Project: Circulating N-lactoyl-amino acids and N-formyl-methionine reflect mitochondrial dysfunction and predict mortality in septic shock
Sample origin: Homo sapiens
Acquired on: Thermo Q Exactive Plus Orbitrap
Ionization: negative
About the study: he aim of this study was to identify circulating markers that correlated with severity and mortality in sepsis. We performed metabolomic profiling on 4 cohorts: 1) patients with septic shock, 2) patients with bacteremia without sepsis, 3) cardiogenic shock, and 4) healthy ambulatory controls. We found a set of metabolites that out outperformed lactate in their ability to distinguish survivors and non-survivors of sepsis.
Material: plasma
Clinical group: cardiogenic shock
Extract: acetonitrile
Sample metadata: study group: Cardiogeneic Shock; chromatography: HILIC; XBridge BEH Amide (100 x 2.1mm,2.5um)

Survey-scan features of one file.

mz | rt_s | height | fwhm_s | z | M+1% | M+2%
141.921 | 821 | 1.2e4 | 37 | - | - | -
203.056 | 821 | 1.1e4 | 21 | - | - | -
159.103 | 821 | 1.0e4 | 22 | - | - | -
82.030 | 821 | 9.7e3 | 8 | - | - | -
330.902 | 822 | 1.7e4 | 72 | - | - | -
348.866 | 822 | 1.6e4 | 68 | - | - | -
84.991 | 822 | 1.0e4 | 14 | - | - | -
116.046 | 822 | 8.6e3 | 8 | - | - | -
213.078 | 823 | 1.2e4 | 30 | - | - | -
198.901 | 823 | 1.2e4 | 16 | - | - | -
179.056 | 823 | 1.1e4 | 25 | - | - | -
171.911 | 823 | 1.1e4 | 20 | - | - | -
146.046 | 823 | 1.1e4 | 30 | - | - | -
96.029 | 823 | 1.1e4 | 27 | - | - | -
141.092 | 825 | 1.3e4 | 9 | - | - | -
392.024 | 825 | 1.3e4 | 9 | - | - | -
198.983 | 825 | 1.1e4 | 52 | - | - | -
175.946 | 825 | 1.1e4 | 9 | - | - | -
175.061 | 825 | 8.4e3 | 8 | - | - | -
362.897 | 826 | 2.0e4 | 90 | - | - | -
275.888 | 826 | 2.0e4 | 77 | - | - | -
242.873 | 826 | 1.4e4 | 138 | - | - | -
194.875 | 826 | 1.1e4 | 9 | - | - | -
352.938 | 827 | 1.3e4 | 9 | - | - | -
155.071 | 827 | 9.4e3 | 9 | - | - | -
176.951 | 827 | 9.0e3 | 14 | - | - | -
173.082 | 829 | 1.6e4 | 153 | - | - | -
287.994 | 829 | 1.3e4 | 30 | - | - | -
124.991 | 829 | 1.2e4 | 73 | - | - | -
116.983 | 829 | 1.1e4 | 16 | - | - | -
396.931 | 829 | 1.0e4 | 9 | - | - | -
162.056 | 829 | 9.1e3 | 12 | - | - | -
100.926 | 830 | 1.8e4 | 102 | - | - | -
136.999 | 831 | 1.6e4 | 488 | - | - | -
136.015 | 831 | 1.5e4 | 428 | - | - | -
332.850 | 831 | 1.4e4 | 17 | - | - | -
178.984 | 831 | 1.2e4 | 14 | - | - | -
302.930 | 831 | 1.1e4 | 14 | - | - | -
134.025 | 831 | 9.7e3 | 14 | - | - | -
446.849 | 833 | 2.0e4 | 80 | - | - | -
